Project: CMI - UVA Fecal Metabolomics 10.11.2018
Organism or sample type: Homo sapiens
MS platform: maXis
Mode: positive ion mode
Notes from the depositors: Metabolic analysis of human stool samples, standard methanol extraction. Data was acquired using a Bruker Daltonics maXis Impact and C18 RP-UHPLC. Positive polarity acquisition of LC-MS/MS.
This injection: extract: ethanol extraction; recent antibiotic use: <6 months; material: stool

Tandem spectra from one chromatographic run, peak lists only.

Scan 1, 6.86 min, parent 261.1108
81.069 [5]
84.080 [8]
97.101 [2]
99.042 [5]
105.068 [6]
109.103 [7]
117.089 [5]
123.079 [2]
123.117 [5]
131.086 [7]
155.108 [6]
157.096 [3]
161.126 [3]
211.163 [9]
220.004 [7]
230.944 [6]
236.900 [4]
238.874 [4]
245.226 [6]
261.109 [100]

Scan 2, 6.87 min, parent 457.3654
99.081 [35]
101.060 [43]
109.102 [61]
123.043 [36]
133.098 [40]
137.128 [36]
144.980 [38]
146.104 [68]
149.097 [54]
157.065 [39]
186.139 [36]
189.087 [38]
195.056 [38]
197.096 [44]
249.067 [34]
252.149 [39]
256.233 [49]
281.010 [38]
283.207 [38]
305.794 [34]
337.202 [50]
369.194 [35]
403.350 [39]
411.346 [43]
421.350 [100]
439.348 [91]
441.375 [49]
455.225 [40]

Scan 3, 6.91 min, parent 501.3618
97.100 [4]
113.134 [4]
121.104 [5]
130.079 [5]
131.070 [3]
173.089 [5]
186.008 [4]
190.950 [4]
202.167 [4]
225.938 [4]
228.139 [5]
235.173 [4]
237.112 [5]
237.225 [4]
265.007 [4]
277.222 [3]
280.946 [4]
286.160 [4]
290.183 [4]
307.264 [6]
313.279 [4]
341.289 [4]
385.181 [3]
498.705 [4]
499.279 [4]
499.340 [10]
499.373 [6]
501.364 [100]

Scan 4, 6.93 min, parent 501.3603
81.068 [4]
93.071 [5]
95.047 [3]
97.065 [5]
101.060 [5]
125.099 [5]
134.095 [4]
138.066 [4]
163.126 [3]
189.115 [4]
193.016 [4]
206.992 [4]
213.030 [4]
215.130 [4]
215.173 [4]
227.132 [7]
241.111 [4]
253.066 [4]
264.963 [5]
288.281 [4]
311.262 [5]
326.201 [4]
333.278 [4]
372.210 [5]
477.773 [4]
481.352 [5]
483.351 [5]
501.354 [100]

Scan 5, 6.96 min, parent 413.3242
81.070 [20]
83.086 [14]
91.054 [16]
95.081 [8]
97.063 [8]
105.070 [11]
107.085 [8]
109.067 [8]
109.099 [10]
116.054 [8]
119.083 [8]
130.023 [8]
131.083 [12]
142.070 [8]
145.102 [25]
157.103 [15]
159.116 [10]
167.082 [8]
169.086 [8]
175.107 [14]
183.105 [8]
185.136 [19]
205.019 [10]
216.139 [13]
225.164 [8]
393.358 [19]
411.361 [18]
413.326 [100]

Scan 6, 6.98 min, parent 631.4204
155.080 [3]
165.092 [4]
206.041 [5]
207.035 [6]
213.128 [5]
219.157 [5]
225.046 [8]
229.131 [5]
230.853 [3]
243.049 [4]
247.036 [4]
251.090 [4]
253.054 [3]
274.195 [4]
291.144 [4]
315.050 [7]
343.172 [4]
346.042 [4]
357.237 [4]
379.079 [3]
396.163 [4]
408.972 [4]
413.377 [4]
451.336 [4]
611.450 [5]
629.394 [8]
629.454 [7]
631.424 [100]

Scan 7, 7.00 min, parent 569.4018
95.048 [6]
97.064 [5]
109.105 [5]
111.081 [5]
125.059 [4]
139.040 [12]
147.082 [4]
166.148 [5]
197.134 [6]
207.028 [4]
221.123 [5]
229.077 [5]
248.914 [5]
280.197 [4]
281.267 [4]
288.133 [5]
309.142 [5]
386.181 [4]
398.141 [5]
400.335 [4]
439.154 [6]
450.160 [5]
469.312 [4]
472.940 [5]
480.998 [5]
566.416 [5]
567.403 [6]
569.402 [100]

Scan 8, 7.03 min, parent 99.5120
78.999 [32]
88.004 [89]
93.059 [14]
96.009 [25]
97.011 [100]
98.003 [24]

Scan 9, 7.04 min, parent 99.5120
78.032 [14]
79.997 [11]
87.882 [12]
88.001 [15]
88.038 [6]
89.003 [49]
97.008 [100]
98.007 [44]

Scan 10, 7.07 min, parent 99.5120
78.996 [5]
83.938 [7]
83.953 [6]
88.002 [6]
97.009 [100]

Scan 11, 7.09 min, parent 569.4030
121.061 [5]
131.071 [7]
139.119 [6]
140.068 [6]
175.136 [8]
182.053 [6]
186.109 [6]
212.022 [5]
226.127 [6]
243.116 [5]
251.051 [5]
268.155 [7]
284.279 [7]
290.206 [8]
309.047 [5]
338.110 [7]
367.335 [7]
377.172 [6]
381.310 [6]
481.984 [6]
508.867 [6]
518.803 [8]
545.283 [5]
553.457 [5]
566.346 [18]
567.299 [8]
567.391 [12]
569.397 [100]

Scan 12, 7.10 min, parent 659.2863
85.103 [5]
96.089 [6]
109.100 [5]
112.091 [8]
154.968 [5]
175.144 [5]
205.087 [6]
212.988 [6]
269.997 [6]
273.033 [6]
301.264 [6]
337.242 [6]
345.187 [6]
362.199 [8]
379.122 [6]
388.242 [7]
409.763 [6]
426.688 [6]
437.680 [5]
465.287 [6]
469.340 [6]
491.017 [6]
496.120 [6]
525.281 [6]
637.296 [6]
657.349 [6]
657.455 [89]
659.290 [100]

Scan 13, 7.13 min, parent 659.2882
81.068 [6]
97.061 [5]
109.045 [6]
111.115 [6]
117.089 [8]
120.089 [5]
138.053 [6]
155.000 [5]
225.216 [9]
249.196 [6]
257.145 [5]
266.140 [5]
297.145 [6]
317.085 [6]
320.218 [5]
337.282 [6]
339.288 [5]
340.301 [8]
496.743 [6]
513.023 [5]
568.185 [6]
568.407 [6]
585.110 [6]
587.815 [6]
594.713 [5]
621.432 [7]
657.452 [40]
659.292 [100]

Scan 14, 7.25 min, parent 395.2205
98.973 [12]
115.963 [12]
116.971 [30]
130.998 [13]
140.986 [11]
142.979 [11]
142.999 [11]
152.995 [14]
157.016 [15]
171.000 [14]
173.016 [32]
174.990 [29]
176.985 [14]
177.007 [23]
184.984 [11]
187.027 [26]
189.003 [44]
190.996 [13]
191.024 [16]
199.024 [21]
313.164 [11]
331.177 [42]
349.187 [74]
350.195 [11]
351.187 [10]
367.201 [100]
368.205 [26]
369.194 [30]

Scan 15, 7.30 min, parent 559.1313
84.046 [6]
88.039 [8]
99.078 [7]
110.105 [6]
123.069 [10]
131.087 [9]
168.936 [8]
174.127 [6]
178.998 [11]
191.166 [7]
199.104 [8]
207.141 [10]
209.030 [7]
217.011 [6]
223.064 [6]
239.238 [6]
301.061 [11]
302.067 [8]
309.115 [6]
355.065 [6]
357.065 [20]
359.210 [8]
426.280 [7]
523.433 [8]
539.399 [11]
543.291 [7]
556.340 [11]
559.134 [100]

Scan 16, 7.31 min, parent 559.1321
95.079 [4]
133.085 [5]
152.018 [4]
156.005 [5]
165.094 [4]
177.112 [9]
192.074 [4]
207.030 [4]
213.163 [4]
230.036 [4]
232.989 [4]
236.103 [5]
299.062 [7]
302.043 [5]
357.072 [7]
365.123 [4]
373.110 [5]
407.192 [4]
426.204 [4]
467.339 [4]
525.392 [5]
539.380 [7]
540.399 [5]
545.372 [5]
556.391 [6]
557.293 [5]
557.470 [4]
559.130 [100]

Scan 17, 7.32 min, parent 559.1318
78.045 [4]
93.069 [7]
95.086 [8]
97.063 [4]
111.085 [4]
150.096 [4]
157.084 [7]
165.110 [4]
192.996 [4]
194.112 [4]
224.067 [7]
225.043 [6]
249.133 [4]
254.031 [4]
263.161 [4]
267.012 [5]
281.033 [4]
295.152 [4]
301.149 [4]
313.272 [8]
356.070 [9]
365.711 [4]
373.105 [4]
374.077 [4]
430.090 [4]
478.815 [5]
557.390 [6]
559.133 [100]

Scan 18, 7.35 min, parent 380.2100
118.979 [24]
122.972 [27]
126.983 [23]
131.001 [41]
143.002 [20]
157.014 [19]
169.030 [24]
170.995 [25]
172.986 [20]
174.990 [44]
181.050 [23]
182.992 [24]
185.012 [60]
187.004 [28]
189.004 [100]
191.000 [46]
199.025 [25]
202.992 [23]
203.023 [42]
209.083 [21]
213.039 [40]
223.107 [34]
237.113 [46]
337.168 [51]
339.179 [93]
341.176 [21]
357.192 [65]
358.198 [34]

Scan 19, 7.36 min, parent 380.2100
128.983 [22]
130.998 [38]
140.982 [28]
142.976 [23]
147.117 [23]
153.021 [23]
157.015 [31]
170.995 [65]
174.990 [37]
179.010 [24]
181.051 [37]
183.022 [34]
185.010 [38]
189.002 [39]
195.063 [21]
199.025 [61]
203.022 [48]
205.018 [22]
227.059 [23]
237.120 [24]
239.111 [28]
335.153 [36]
337.170 [68]
339.183 [100]
340.165 [25]
341.176 [26]
357.197 [63]
359.189 [28]

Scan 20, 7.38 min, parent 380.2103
116.984 [16]
122.974 [15]
128.981 [16]
133.049 [14]
135.984 [14]
140.984 [35]
144.997 [31]
154.991 [17]
157.014 [14]
158.991 [17]
167.035 [16]
171.000 [20]
174.991 [39]
176.981 [27]
179.012 [23]
181.052 [21]
184.986 [18]
187.010 [16]
189.009 [57]
199.027 [16]
203.023 [35]
209.081 [14]
221.087 [15]
229.058 [18]
339.181 [100]
355.188 [15]
357.195 [43]
359.197 [19]

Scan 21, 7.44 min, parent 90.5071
83.995 [49]
88.003 [100]
88.469 [16]
88.506 [32]

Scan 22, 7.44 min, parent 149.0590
95.046 [2]
105.032 [60]
107.043 [4]
116.972 [12]
118.971 [7]
121.042 [7]
136.039 [9]
149.059 [100]

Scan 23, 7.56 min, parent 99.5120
78.998 [28]
88.003 [60]
93.001 [9]
94.000 [9]
97.009 [100]
97.040 [9]
98.006 [32]

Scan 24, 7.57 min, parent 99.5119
75.945 [7]
78.998 [19]
79.995 [9]
84.948 [4]
88.004 [79]
89.003 [10]
92.947 [6]
97.009 [100]
97.124 [9]
98.007 [39]

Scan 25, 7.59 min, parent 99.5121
78.999 [15]
88.004 [100]
89.000 [22]
91.113 [16]
93.001 [11]
97.010 [87]
98.006 [29]

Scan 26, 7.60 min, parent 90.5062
78.997 [69]
88.003 [100]
88.503 [44]

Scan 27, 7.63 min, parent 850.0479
99.087 [4]
185.953 [5]
201.954 [4]
212.912 [12]
227.929 [4]
228.911 [7]
232.923 [6]
241.941 [4]
243.941 [6]
245.937 [11]
248.913 [12]
257.935 [5]
268.925 [5]
293.979 [4]
299.927 [7]
338.924 [5]
431.951 [5]
500.999 [4]
509.481 [5]
563.978 [5]
655.139 [4]
655.980 [7]
675.974 [14]
808.001 [100]
809.007 [28]

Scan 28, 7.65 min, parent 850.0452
173.992 [4]
183.960 [4]
212.915 [6]
227.923 [5]
246.919 [7]
247.930 [4]
248.917 [5]
256.969 [6]
451.954 [7]
452.935 [5]
655.980 [6]
675.980 [13]
807.999 [100]
808.998 [14]
810.011 [6]
847.603 [5]
850.040 [10]

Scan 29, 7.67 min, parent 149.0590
105.034 [16]
109.073 [8]
111.082 [8]
115.962 [8]
116.950 [4]
116.972 [15]
117.046 [5]
118.963 [15]
123.055 [8]
123.970 [8]
126.966 [7]
128.963 [5]
149.059 [100]

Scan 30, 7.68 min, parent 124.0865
92.949 [9]
97.952 [9]
101.952 [10]
102.956 [6]
115.964 [6]
116.973 [26]
122.071 [9]
124.088 [100]

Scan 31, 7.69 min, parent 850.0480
161.944 [4]
165.943 [4]
210.918 [5]
211.092 [4]
212.910 [9]
216.950 [6]
225.933 [5]
227.927 [7]
228.910 [11]
245.933 [13]
246.927 [5]
247.930 [7]
248.922 [6]
299.933 [8]
315.948 [4]
320.922 [5]
351.297 [4]
409.680 [5]
431.941 [5]
451.949 [8]
459.193 [5]
543.967 [6]
675.977 [20]
693.994 [6]
808.001 [100]
808.986 [13]
809.995 [7]
850.042 [13]

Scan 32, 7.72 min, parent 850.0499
167.936 [5]
175.991 [7]
212.912 [4]
225.929 [5]
227.924 [5]
228.908 [10]
245.937 [12]
248.917 [4]
299.927 [6]
319.933 [7]
359.958 [6]
383.178 [4]
451.954 [5]
543.970 [6]
544.981 [5]
563.973 [5]
635.972 [5]
675.982 [16]
693.973 [4]
808.000 [100]
809.000 [11]
850.049 [12]

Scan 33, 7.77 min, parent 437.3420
95.082 [21]
118.075 [8]
121.065 [8]
121.098 [23]
123.079 [15]
133.101 [14]
135.081 [16]
135.114 [10]
143.086 [15]
147.118 [9]
149.094 [14]
149.130 [9]
157.011 [10]
157.065 [9]
159.117 [12]
175.116 [9]
177.081 [8]
183.114 [9]
220.165 [9]
227.176 [18]
233.161 [10]
251.152 [10]
269.228 [11]
287.238 [23]
322.033 [9]
351.167 [8]
435.331 [10]
437.348 [100]

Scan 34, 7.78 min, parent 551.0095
115.965 [100]
117.960 [52]
119.087 [59]
119.956 [19]
152.078 [20]
155.101 [20]
215.146 [18]
226.977 [19]
234.965 [20]
237.110 [18]
273.052 [18]
300.875 [20]
319.936 [18]
338.102 [24]
357.111 [20]
389.265 [25]
422.459 [20]
443.321 [19]
463.000 [25]
469.497 [23]
471.986 [40]
473.460 [18]
481.003 [19]
527.994 [83]
528.979 [23]
537.003 [83]
537.464 [19]
537.991 [59]

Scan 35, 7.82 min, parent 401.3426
91.054 [8]
95.087 [6]
123.081 [8]
137.055 [5]
151.114 [5]
156.091 [6]
157.096 [5]
160.125 [6]
171.121 [5]
173.116 [4]
175.111 [5]
181.086 [4]
184.074 [8]
195.103 [4]
219.064 [4]
239.175 [6]
290.127 [4]
313.660 [5]
353.836 [13]
365.325 [13]
366.313 [5]
370.729 [5]
381.355 [8]
383.336 [5]
399.281 [7]
399.314 [9]
399.365 [8]
401.343 [100]

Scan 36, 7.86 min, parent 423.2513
86.095 [25]
109.100 [23]
123.112 [20]
132.105 [20]
132.994 [17]
135.115 [21]
155.014 [21]
169.056 [23]
173.012 [25]
174.991 [41]
177.006 [23]
185.009 [15]
189.005 [43]
191.003 [19]
191.174 [16]
213.043 [17]
287.116 [22]
341.195 [42]
359.208 [90]
360.210 [23]
361.193 [24]
377.221 [92]
395.232 [100]
396.237 [23]
397.236 [47]
399.183 [16]
407.363 [19]
421.331 [19]

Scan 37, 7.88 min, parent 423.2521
95.086 [15]
123.114 [13]
132.103 [19]
145.099 [12]
156.995 [14]
158.973 [16]
167.003 [13]
169.055 [14]
170.993 [20]
174.993 [27]
177.004 [21]
180.988 [23]
191.013 [14]
199.002 [20]
199.025 [13]
217.040 [13]
223.099 [24]
261.224 [15]
341.188 [20]
343.189 [20]
359.211 [63]
360.215 [15]
361.205 [26]
377.220 [92]
378.223 [22]
379.222 [16]
395.231 [100]
397.227 [22]

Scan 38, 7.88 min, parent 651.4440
83.083 [5]
99.078 [5]
117.092 [7]
125.095 [9]
131.075 [9]
175.141 [6]
193.865 [5]
197.079 [7]
211.070 [5]
219.021 [6]
264.264 [6]
279.070 [6]
286.960 [5]
309.133 [7]
336.713 [5]
336.911 [7]
337.105 [100]
338.100 [18]
384.951 [5]
395.215 [7]
456.095 [7]
532.993 [6]
599.485 [7]
632.631 [5]
648.538 [14]
649.418 [13]
649.484 [8]
651.447 [96]

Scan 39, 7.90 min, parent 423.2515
81.069 [23]
112.988 [24]
116.971 [41]
126.969 [21]
156.095 [20]
158.971 [21]
158.997 [34]
169.047 [19]
170.994 [38]
173.018 [23]
174.003 [19]
174.992 [31]
180.983 [27]
184.984 [27]
186.986 [19]
189.008 [55]
190.002 [24]
191.021 [25]
191.181 [19]
329.011 [18]
341.196 [35]
359.209 [90]
377.221 [100]
378.215 [21]
378.237 [22]
379.210 [45]
395.231 [83]
397.227 [42]

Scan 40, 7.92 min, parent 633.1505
162.078 [8]
173.008 [6]
207.036 [6]
223.064 [12]
224.064 [12]
228.060 [7]
247.167 [8]
249.105 [6]
249.993 [7]
265.022 [12]
268.004 [8]
268.975 [8]
269.004 [7]
271.114 [7]
285.004 [11]
299.064 [9]
319.182 [7]
355.062 [13]
356.076 [14]
357.073 [11]
359.083 [8]
371.105 [16]
373.099 [25]
437.488 [6]
443.356 [7]
502.401 [7]
631.452 [7]
633.155 [100]

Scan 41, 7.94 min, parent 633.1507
99.043 [7]
164.116 [6]
207.030 [7]
213.007 [6]
218.081 [6]
226.044 [10]
227.044 [9]
240.128 [5]
241.078 [6]
249.105 [5]
266.997 [8]
299.066 [9]
300.065 [7]
312.301 [7]
356.069 [6]
357.068 [16]
358.077 [16]
373.103 [10]
374.112 [9]
399.367 [5]
435.756 [6]
494.498 [8]
495.501 [9]
607.369 [6]
630.502 [6]
631.411 [7]
631.442 [7]
633.156 [100]

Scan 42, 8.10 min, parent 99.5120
79.996 [6]
88.004 [71]
88.089 [7]
89.002 [16]
93.001 [16]
97.009 [100]
98.008 [41]

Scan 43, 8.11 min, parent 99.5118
78.998 [17]
88.004 [48]
89.002 [10]
94.000 [4]
97.009 [100]
98.006 [30]

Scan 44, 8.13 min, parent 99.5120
88.004 [100]
89.002 [19]
93.960 [7]
97.009 [53]
97.057 [13]
97.082 [4]
98.009 [23]

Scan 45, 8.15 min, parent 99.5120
78.999 [22]
83.994 [10]
84.996 [6]
88.002 [72]
88.041 [4]
89.002 [5]
92.946 [10]
97.009 [100]
98.007 [46]

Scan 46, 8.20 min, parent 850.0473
245.936 [6]
337.106 [18]
338.107 [4]
563.975 [4]
675.981 [7]
808.002 [100]
809.003 [21]
850.054 [10]

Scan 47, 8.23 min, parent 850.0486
167.939 [4]
175.990 [5]
245.937 [10]
246.921 [11]
337.102 [11]
543.967 [10]
563.971 [6]
583.969 [5]
675.984 [11]
688.607 [4]
807.999 [100]
809.002 [17]
850.046 [5]

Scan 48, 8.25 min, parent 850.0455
175.988 [5]
212.913 [5]
227.931 [6]
236.959 [7]
245.936 [15]
299.934 [6]
319.932 [7]
337.106 [15]
543.951 [7]
563.963 [8]
655.982 [6]
675.984 [8]
808.001 [100]
809.005 [18]
810.025 [6]
850.047 [12]

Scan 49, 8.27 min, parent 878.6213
95.084 [5]
97.104 [5]
121.101 [5]
122.060 [5]
135.119 [8]
233.083 [5]
252.272 [10]
253.271 [5]
262.249 [7]
264.269 [100]
265.271 [21]
266.280 [5]
282.279 [10]
337.106 [11]
340.116 [5]
341.161 [5]
367.367 [6]
518.495 [23]
519.457 [6]
519.512 [8]
535.859 [5]
536.504 [81]
537.506 [29]
538.507 [6]
708.697 [5]
758.558 [4]
860.604 [24]
861.622 [12]

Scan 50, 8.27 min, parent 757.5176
81.029 [4]
81.061 [3]
99.079 [3]
108.086 [6]
115.071 [4]
117.091 [3]
169.175 [3]
175.090 [3]
175.132 [5]
181.063 [3]
184.074 [5]
191.076 [4]
199.029 [3]
215.140 [5]
244.168 [5]
273.192 [3]
276.169 [3]
302.709 [3]
362.251 [3]
367.272 [5]
389.274 [3]
390.255 [3]
440.084 [3]
445.281 [3]
459.115 [4]
487.322 [6]
754.526 [5]
757.516 [100]

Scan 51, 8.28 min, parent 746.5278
81.031 [100]
99.081 [54]
101.099 [39]
117.091 [87]
157.102 [65]
157.121 [49]
160.143 [22]
175.139 [34]
177.117 [34]
186.125 [55]
187.130 [22]
197.119 [18]
233.181 [34]
244.172 [31]
251.184 [23]
313.199 [40]
389.253 [57]
447.292 [76]
448.298 [44]
503.324 [30]
505.333 [54]
506.341 [24]
545.364 [32]
561.378 [21]
563.378 [66]
621.417 [49]
737.502 [26]
744.837 [21]
